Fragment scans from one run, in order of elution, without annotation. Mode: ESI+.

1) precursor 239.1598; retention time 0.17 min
m/z,Rel. Int. (%)
176.8928,7.21
162.9448,6.92
133.0755,18.77
101.9567,5.48
91.0614,31.05
91.0556,10.35
89.0635,17.92
84.9659,100.00
79.0585,9.64
73.0526,4.64
71.9635,18.41
57.0741,20.50
45.0401,43.68

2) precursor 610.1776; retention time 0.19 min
m/z,Rel. Int. (%)
415.0719,11.53
401.0124,5.67
371.1037,8.18
355.0908,100.00
281.0710,21.35
267.0276,2.31
267.0086,11.56
221.0990,29.47
73.0526,6.05

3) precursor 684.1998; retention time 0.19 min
m/z,Rel. Int. (%)
684.2093,100.00
429.0952,19.80
429.0756,44.56
400.9816,19.14
355.0679,4.50
341.0150,41.92
221.0854,10.66
207.0314,25.78

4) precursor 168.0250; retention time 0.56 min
m/z,Rel. Int. (%)
145.0080,4.39
127.0247,18.51
126.9998,38.89
113.9798,20.26
110.0097,9.09
103.9828,3.72
99.0367,2.72
99.0304,1.82
85.9731,100.00
84.9591,5.04
83.0364,30.62
81.0222,5.34
68.9834,29.00
66.0188,3.34
55.9781,13.31
41.9970,1.77
40.9893,2.92

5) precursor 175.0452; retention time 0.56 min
m/z,Rel. Int. (%)
86.9939,56.20
85.0132,19.02
69.9849,21.86
68.9829,100.00
67.0226,2.25

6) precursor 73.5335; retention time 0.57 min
m/z,Rel. Int. (%)
67.0220,8.42
62.0235,2.02
60.5134,11.00
55.5126,3.83
55.0563,5.73
53.0216,11.24
50.9918,3.67
49.9889,100.00
46.5104,12.37
43.0219,1.69
40.0239,3.25

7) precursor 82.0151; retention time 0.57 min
m/z,Rel. Int. (%)
67.0241,10.00
62.0254,3.55
53.0215,9.94
49.9898,100.00
43.0203,7.54
42.0378,9.59
41.0275,3.39
40.9909,64.01
40.0207,2.46

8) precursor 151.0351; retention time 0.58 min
m/z,Rel. Int. (%)
114.9869,3.71
110.0090,23.88
96.9912,4.47
86.9939,4.82
68.9832,100.00
66.0216,16.14

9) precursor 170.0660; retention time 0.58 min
m/z,Rel. Int. (%)
129.0446,1.35
111.0207,3.76
111.0113,23.06
110.0080,23.56
87.9681,4.46
87.9572,1.11
86.9932,45.75
85.0344,6.57
70.9804,4.52
69.9837,7.95
68.9838,100.00
67.0195,3.43
66.0201,10.11

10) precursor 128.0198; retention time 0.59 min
m/z,Rel. Int. (%)
98.9798,5.30
86.9936,4.97
86.9650,21.12
86.9541,4.97
84.0346,3.66
82.0237,4.82
71.9500,7.98
71.9360,3.39
69.9819,2.26
68.9832,100.00
66.0206,21.62
42.9680,1.31
40.9758,4.26

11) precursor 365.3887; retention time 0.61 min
m/z,Rel. Int. (%)
344.8790,4.29
214.9171,100.00
170.9272,28.10
158.9299,2.91
140.9248,10.02
140.9149,42.82
96.9275,9.86
84.9604,23.36

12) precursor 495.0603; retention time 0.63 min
m/z,Rel. Int. (%)
495.0653,12.26
449.0569,100.00
389.0295,5.63
365.1099,3.90
341.0010,4.52
329.0184,8.14
286.9895,4.49
268.9979,7.36
250.9892,6.46
238.9741,7.57
226.9811,33.06
192.9587,3.40
183.0029,3.86
180.9794,10.98
166.9630,62.40
140.9893,3.39
124.9913,4.09
98.9770,5.26

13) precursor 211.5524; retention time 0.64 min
m/z,Rel. Int. (%)
201.0094,5.58
183.0003,5.95
170.9975,9.07
158.9971,21.88
140.9853,4.25
124.9911,7.24
112.9904,3.70
110.9759,28.61
101.0075,3.90
98.9767,100.00
97.0283,7.28
85.0289,15.60
84.9599,5.23
73.0304,8.14
71.9541,5.98
69.0351,4.70
68.9663,8.92
56.9671,10.58

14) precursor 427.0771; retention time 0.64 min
m/z,Rel. Int. (%)
427.0748,58.15
381.0706,51.76
321.0507,20.18
303.0461,3.83
261.0298,100.00
243.0195,72.46
231.0178,4.39
201.0083,27.54
182.9969,68.31
170.9964,19.91
158.9969,28.15
152.9859,4.77
144.9810,4.69
143.0011,13.42
140.9860,13.31
124.9930,8.17
110.9762,9.40
98.9762,43.36

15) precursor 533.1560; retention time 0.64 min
m/z,Rel. Int. (%)
533.1492,6.89
441.0912,9.04
381.0720,27.66
362.0974,100.00
321.0476,6.69
281.0710,38.89
272.0648,21.30
261.0265,14.43
243.0195,8.29
219.0176,8.59
201.0048,4.68
200.0446,6.79
191.0384,18.76
182.9965,5.69
182.0325,12.61
170.9962,4.96
158.9962,8.64
85.0293,7.97

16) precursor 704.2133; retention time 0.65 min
m/z,Rel. Int. (%)
533.6575,14.05
533.1531,43.99
441.0933,3.86
382.0740,1.45
381.0693,8.61
362.0957,100.00
321.0522,1.48
281.0693,28.30
272.0647,13.73
263.0582,2.02
261.0293,3.01
219.0180,1.70
200.0428,4.68
191.0379,6.76
182.0323,4.80
158.9955,1.77
145.0499,1.74
85.0279,1.57

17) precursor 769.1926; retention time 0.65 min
m/z,Rel. Int. (%)
769.1989,5.66
723.1833,100.00
603.1479,2.14
603.1242,2.04
552.1407,1.43
501.1153,1.53
441.0903,28.34
427.1516,1.55
427.0748,71.29
399.0875,1.37
381.0716,38.11
365.1031,14.43
321.0477,9.99
307.0205,2.00
261.0285,14.33
243.0172,6.26
203.0522,1.62
201.0079,2.20

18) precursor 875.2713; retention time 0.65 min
m/z,Rel. Int. (%)
704.7114,8.55
704.2101,26.95
614.1921,2.30
533.6523,22.60
533.1531,84.96
531.9836,1.25
531.4756,3.20
443.1191,1.49
441.0860,2.60
427.0879,2.01
362.0959,100.00
360.9597,2.57
281.0699,11.29
272.0630,2.68
261.0218,2.29
201.0037,1.51
200.0439,1.25
191.0397,1.47

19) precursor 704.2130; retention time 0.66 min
m/z,Rel. Int. (%)
533.6552,14.83
533.1513,44.51
441.0949,3.45
381.0729,7.40
362.1640,1.74
362.0954,100.00
360.9609,2.07
321.0496,1.87
281.0697,29.74
272.0641,13.28
263.0619,2.93
261.0288,2.23
243.0173,1.87
219.0172,1.97
200.0440,3.54
191.0386,6.66
182.0338,3.51
85.0303,2.26

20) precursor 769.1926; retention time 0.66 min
m/z,Rel. Int. (%)
769.1985,5.00
723.1868,100.00
603.1483,4.55
533.1509,3.26
441.0906,32.18
427.0764,71.44
399.0823,3.29
381.0693,43.51
362.0937,3.98
321.0476,7.67
281.0680,3.75
272.0661,2.73
261.0264,15.66
243.0177,7.97
201.0055,3.04
191.0361,1.75
182.0343,1.65
158.9934,2.39

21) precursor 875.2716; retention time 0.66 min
m/z,Rel. Int. (%)
875.2783,1.21
723.2018,1.92
704.7169,10.52
704.2099,30.59
614.1727,2.28
533.6527,24.61
533.1525,82.96
533.1174,4.30
532.1823,1.85
443.1272,1.18
441.0843,2.25
381.0740,4.67
362.0973,100.00
281.0697,14.26
272.0693,5.03
261.0249,3.46
243.0159,1.67
182.0291,1.37

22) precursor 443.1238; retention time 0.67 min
m/z,Rel. Int. (%)
443.1172,32.28
381.0764,28.49
362.0901,49.93
345.0275,24.40
281.0660,24.34
272.0648,100.00
261.0255,73.83
243.0130,79.30
219.0126,30.18
201.0022,28.86
191.0351,48.24
182.0319,48.97
173.0252,21.12
170.9970,50.44
158.9944,42.09
98.9745,24.55
85.0277,24.77
69.0331,22.35

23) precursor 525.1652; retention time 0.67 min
m/z,Rel. Int. (%)
425.1154,22.73
365.0958,45.14
354.1106,100.00
305.0693,22.11
273.0799,30.98
264.0797,21.20
246.0531,19.21
245.0520,30.49
227.0367,13.54
203.0427,11.00
185.0262,11.66
183.0834,8.84
167.0175,7.39
145.0489,7.86
143.0174,18.52
127.0402,17.43
97.0293,7.62
85.0302,19.10

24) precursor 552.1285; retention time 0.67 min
m/z,Rel. Int. (%)
552.1266,100.00
492.1180,20.76
381.0715,81.84
365.1071,12.30
365.0686,8.94
321.0436,30.40
291.0382,72.51
270.0296,52.59
249.0308,23.08
240.0223,56.84
231.0165,30.08
210.0115,38.06
201.0088,36.35
189.0083,16.15
186.0052,7.98
180.0016,73.88
149.9909,19.96
134.9849,6.80

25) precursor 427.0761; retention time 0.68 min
m/z,Rel. Int. (%)
427.0787,51.07
381.0957,2.93
381.0690,53.96
321.0544,40.09
279.0404,5.09
264.9853,4.96
261.0281,100.00
243.0180,77.00
201.0080,26.03
182.9968,70.12
170.9969,31.79
158.9958,24.91
144.9783,6.74
143.0004,12.99
140.9869,16.00
124.9944,6.29
110.9784,12.26
98.9763,36.40

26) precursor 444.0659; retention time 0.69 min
m/z,Rel. Int. (%)
444.0638,100.00
381.0682,20.17
321.0481,14.65
282.0105,28.12
263.9986,4.14
261.0264,46.41
243.0175,41.94
221.9982,4.60
219.0185,3.88
201.0071,18.62
182.9963,31.01
171.0040,4.57
170.9950,6.99
158.9964,36.79
143.0027,5.25
140.9838,6.18
110.9756,5.74
98.9755,26.32

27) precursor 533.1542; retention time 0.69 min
m/z,Rel. Int. (%)
441.1071,11.57
417.0639,10.00
381.0842,8.40
381.0626,6.57
362.0968,100.00
321.0530,15.54
281.0676,34.16
272.0808,6.56
272.0611,11.58
261.0291,8.90
243.0114,8.59
231.0152,16.19
219.0176,9.92
191.0374,6.71
182.9979,13.66
182.0349,10.28
143.0021,5.86
98.9757,6.98

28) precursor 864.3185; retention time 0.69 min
m/z,Rel. Int. (%)
723.2041,9.86
522.2220,4.19
522.2012,51.66
487.1510,8.09
423.0722,5.03
366.1101,14.03
365.1124,65.14
360.1447,6.96
343.1292,33.96
325.1139,100.00
204.0902,1.75
203.0509,5.22
163.0606,24.96
145.0488,16.19
85.0344,3.38

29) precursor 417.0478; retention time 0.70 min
m/z,Rel. Int. (%)
417.0463,40.45
399.0862,14.88
381.0978,6.46
381.0680,67.72
321.0576,17.71
321.0305,8.89
261.0305,94.29
243.0176,100.00
201.0070,28.12
182.9971,82.28
170.9953,25.88
158.9969,82.08
145.0480,9.97
143.0019,17.81
140.9859,25.54
110.9749,12.20
98.9762,81.45
85.0325,6.10

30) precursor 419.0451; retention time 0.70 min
m/z,Rel. Int. (%)
419.0431,34.67
381.0769,71.34
321.0486,40.45
261.0263,100.00
245.0133,4.42
243.0199,72.41
213.0043,16.48
201.0136,4.00
201.0036,8.00
182.9945,75.98
170.9981,40.60
158.9951,38.99
142.9989,23.62
140.9788,11.73
124.9890,9.47
110.9807,8.92
98.9773,58.59
56.9666,6.39

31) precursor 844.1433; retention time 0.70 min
m/z,Rel. Int. (%)
844.1473,16.85
844.1345,25.27
502.0294,77.69
501.9996,4.33
500.4580,17.29
466.0483,100.00
439.0258,56.59
365.1117,81.25
346.0148,17.97
258.9648,9.33
243.9863,9.06

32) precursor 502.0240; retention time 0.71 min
m/z,Rel. Int. (%)
466.0580,100.00
444.0731,17.22
439.0288,39.97
381.0710,10.64
365.1067,72.90
346.0112,40.26
316.9739,14.55
261.0384,17.61
243.9783,31.91
243.0154,16.99
216.9519,12.04
195.9534,15.26
183.9622,11.09
183.9527,12.94
183.0020,22.12
158.9978,13.75
156.9396,32.42
98.9745,5.42

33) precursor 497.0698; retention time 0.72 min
m/z,Rel. Int. (%)
444.0638,100.00
417.0535,10.49
417.0390,20.97
381.0661,50.29
381.0428,5.03
321.0620,2.31
321.0468,13.85
282.0225,28.12
261.0276,22.84
261.0172,4.16
243.0198,22.09
201.0083,19.18
182.9954,19.17
170.9987,6.74
158.9924,23.56
140.9833,4.59
110.9766,5.43
98.9738,8.94

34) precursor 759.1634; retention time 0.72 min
m/z,Rel. Int. (%)
723.2058,53.43
723.1809,52.93
723.1578,29.29
603.1650,9.16
441.0903,42.11
417.0458,86.32
381.0673,100.00
365.1102,20.65
321.0518,13.99
261.0309,31.09
243.0146,17.34
231.0175,2.27
201.0066,3.17
182.9894,7.06
170.9924,5.85
163.0591,5.24
159.0011,6.58
145.0474,3.58

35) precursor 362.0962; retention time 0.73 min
m/z,Rel. Int. (%)
281.0706,51.56
261.0306,39.45
243.0156,38.09
219.0184,36.16
201.0042,21.88
191.0376,38.89
182.9971,81.49
170.9947,40.26
163.0570,16.42
158.9951,100.00
152.9909,22.27
145.0499,32.42
140.9859,22.90
127.0362,37.48
98.9762,67.38
97.0275,27.78
87.0378,33.57
85.0305,81.35

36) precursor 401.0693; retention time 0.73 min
m/z,Rel. Int. (%)
365.0957,55.13
245.0495,100.00
185.0291,13.07
169.0439,4.17
167.0184,8.23
143.0191,49.83

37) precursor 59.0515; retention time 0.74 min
m/z,Rel. Int. (%)
59.0496,8.71
54.0130,2.38
53.0077,2.36
44.0276,1.07
43.0200,100.00
42.0162,17.48
41.0389,1.04

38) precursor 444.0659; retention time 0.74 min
m/z,Rel. Int. (%)
444.0645,100.00
381.0699,26.20
321.0488,17.35
282.0285,5.62
282.0110,20.24
264.0000,4.59
261.0269,54.05
243.0138,47.80
201.0062,16.78
182.9963,29.08
170.9990,13.70
158.9960,43.75
152.9830,5.66
143.0015,7.56
140.9853,8.01
124.9905,4.42
110.9785,8.97
98.9760,27.86

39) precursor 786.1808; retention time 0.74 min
m/z,Rel. Int. (%)
786.1821,24.32
723.2051,5.97
723.1771,13.48
444.0679,100.00
441.1013,3.17
441.0805,3.11
381.0737,10.83
365.1085,13.40
321.0661,1.99
321.0500,4.94
282.0105,4.97
261.0325,10.16
243.0354,2.88
182.9914,2.00
158.9939,1.40

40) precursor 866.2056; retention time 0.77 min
m/z,Rel. Int. (%)
813.1911,14.20
786.2228,14.88
786.1868,100.00
760.1572,3.66
723.2037,5.35
524.1486,3.04
524.1276,1.52
444.0643,99.61
381.0790,2.59
365.1063,5.07
360.1487,3.78
326.1215,10.19
325.1192,4.19
325.0947,9.57
321.0496,8.33
272.0684,1.09
163.0607,2.54
145.0522,2.40

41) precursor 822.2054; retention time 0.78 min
m/z,Rel. Int. (%)
707.2214,37.33
480.0650,11.19
480.0403,22.38
479.0397,72.66
365.1108,100.00
360.1600,9.69
325.1061,18.41
244.8208,3.99
145.0462,12.30

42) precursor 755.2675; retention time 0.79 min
m/z,Rel. Int. (%)
702.2539,15.55
365.1132,3.74
360.1842,18.55
360.1500,100.00
325.1149,21.15
163.0635,22.47
145.0480,18.85
85.0309,9.01

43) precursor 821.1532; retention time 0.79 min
m/z,Rel. Int. (%)
821.1605,35.25
479.0350,100.00
477.0186,8.27
366.0976,3.62
365.0943,1.81
316.9902,10.11

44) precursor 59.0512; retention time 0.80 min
m/z,Rel. Int. (%)
59.0486,4.86
53.0022,6.91
44.0296,3.12
43.0208,100.00
42.0145,9.26
41.0429,18.25

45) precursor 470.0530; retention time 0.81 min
m/z,Rel. Int. (%)
417.0515,100.00
381.0833,13.90
381.0635,48.49
365.1045,6.81
321.0510,29.52
275.9930,7.40
261.0282,71.92
243.0167,46.07
201.0056,13.88
197.9612,5.01
187.9810,4.88
184.0014,4.83
182.9978,19.27
170.9955,13.39
158.9928,29.42
140.9881,7.40
98.9756,14.61
80.0504,5.58

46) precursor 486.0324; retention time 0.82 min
m/z,Rel. Int. (%)
427.0659,7.78
366.1111,14.39
365.1145,14.38
337.0240,20.72
287.9537,19.15
283.0227,12.66
275.9952,100.00
233.9812,48.93
215.9717,49.76
197.9681,15.88
197.9572,5.29
195.9829,10.53
185.9604,20.52
173.9622,7.44

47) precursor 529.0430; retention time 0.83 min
m/z,Rel. Int. (%)
466.0395,33.08
444.0681,11.05
381.0764,6.30
366.1111,6.17
365.1015,100.00
346.0070,18.01
285.9929,4.09
285.9842,10.23
243.9740,5.04
234.9702,1.24
203.0574,9.19
201.0114,4.57
185.0316,2.19
183.9518,6.56
182.9949,5.46

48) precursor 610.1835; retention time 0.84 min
m/z,Rel. Int. (%)
610.1876,58.54
577.1136,4.95
501.0173,9.23
444.0516,8.69
415.0470,6.30
400.9903,12.38
356.0826,1.94
355.0715,100.00
281.0523,26.78
267.0009,41.26
221.0836,29.10
207.0334,2.96
147.0736,2.50
147.0630,3.75
106.0484,3.18
73.0484,15.86

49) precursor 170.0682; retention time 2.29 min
m/z,Rel. Int. (%)
170.0704,100.00
142.0515,10.57
127.0340,8.88
116.0459,4.24
115.0562,44.38
115.0473,8.45
110.0103,8.26
96.0835,5.80
93.0665,13.31
89.0403,11.16
88.0315,1.85
86.9942,30.32
68.9824,58.64
66.0199,3.20
65.0422,11.12
56.9643,1.49

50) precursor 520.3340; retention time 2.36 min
m/z,Rel. Int. (%)
503.2983,71.16
503.2819,28.46
459.2881,81.57
342.0222,15.65
327.9776,30.63
282.0594,92.35
282.0438,35.52
281.0594,28.37
281.0385,21.26
221.1405,12.58
207.0325,6.09
177.1206,16.89
177.1083,56.28
147.0673,51.29
133.0880,100.00
89.0606,41.92
45.0375,31.22

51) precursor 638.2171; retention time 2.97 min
m/z,Rel. Int. (%)
565.2420,100.00
381.1387,20.54
46.0665,7.14

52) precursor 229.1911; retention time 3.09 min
m/z,Rel. Int. (%)
167.1045,56.45
165.0758,28.05
123.0706,24.22
99.0063,21.72
95.0854,7.98
93.0727,5.26
84.9600,50.29
79.0591,9.70
46.0676,100.00
43.0225,14.32

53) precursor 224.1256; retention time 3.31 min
m/z,Rel. Int. (%)
224.1225,70.65
208.1231,13.18
208.0339,92.24
207.0278,17.53
206.0965,26.22
191.9984,100.00
190.9992,16.83
165.9861,15.70
150.0300,29.83
138.9703,14.36
137.0926,10.69
132.9030,10.53
101.0958,19.90
89.0582,11.49
84.9610,19.65
80.0512,20.43
74.0508,18.35
46.0669,15.50

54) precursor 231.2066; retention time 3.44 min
m/z,Rel. Int. (%)
169.1223,30.42
133.1051,6.00
101.9476,47.27
84.9615,7.19
81.0697,35.11
79.0578,9.25
46.0688,100.00
41.0474,13.33
40.9727,3.33

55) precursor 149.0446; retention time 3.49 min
m/z,Rel. Int. (%)
133.0136,100.00
121.0417,5.06
121.0295,33.96
115.0047,46.66
102.9698,10.50
93.0338,14.42
87.9401,3.23
80.0283,3.08
77.0423,8.07
75.0261,22.79
74.0217,8.90
73.0481,20.08
65.0403,36.91
61.9842,3.62
61.0129,12.47
51.0227,4.93
45.0194,13.49
42.9998,2.26

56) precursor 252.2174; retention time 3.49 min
m/z,Rel. Int. (%)
207.1553,9.48
205.9954,9.45
196.0619,4.61
193.0781,6.86
189.9723,29.49
188.9728,2.26
173.0028,10.83
164.9822,2.11
115.9553,5.32
101.0635,8.28
98.9736,1.64
89.0609,6.21
73.0268,1.41
72.9375,1.41
46.0678,100.00
45.0388,1.10

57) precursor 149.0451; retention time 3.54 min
m/z,Rel. Int. (%)
149.0454,9.74
133.0132,100.00
121.0280,16.17
115.0035,53.47
104.9829,4.54
102.9685,4.55
93.0339,13.31
91.0555,4.63
77.0395,3.18
75.0271,27.27
73.0481,27.86
71.0327,4.86
65.0404,34.20
61.0106,5.92
46.9973,6.35
45.0182,8.18
44.9819,3.63
43.0032,3.75

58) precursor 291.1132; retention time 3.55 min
m/z,Rel. Int. (%)
291.1140,44.78
274.2079,5.79
246.2185,5.49
245.1058,93.12
201.0798,85.55
157.0533,90.97
129.0247,3.97
129.0143,5.96
128.0647,1.98
113.0270,100.00
111.0116,60.79
108.9935,2.74
104.0566,5.35
84.9965,19.35
84.9593,16.13
82.9829,12.74
80.9998,3.15

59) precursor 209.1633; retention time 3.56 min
m/z,Rel. Int. (%)
149.0454,73.29
133.0155,100.00
91.0655,19.09
91.0500,12.73
89.0622,25.17
79.0037,11.86
56.9680,10.07
46.9971,4.57
45.0373,35.82

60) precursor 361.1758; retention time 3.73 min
m/z,Rel. Int. (%)
361.1716,88.77
318.1770,22.99
301.1418,32.15
283.1415,10.85
276.1573,10.71
241.1188,10.00
223.0981,9.63
223.0728,9.63
222.1077,12.01
180.1075,12.98
177.0545,10.72
151.0755,100.00
149.0611,6.88
123.0821,22.34
121.0660,38.99
119.0883,7.03
93.0742,6.22
91.0560,13.06

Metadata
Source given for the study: unidentified soil organisms
MS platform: TripleTOF 5600
Method: positive mode, TripleTOF 5600
Material: soil
Data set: Nitrogen deposition soil samples
Tags: untargeted soil metabolomics
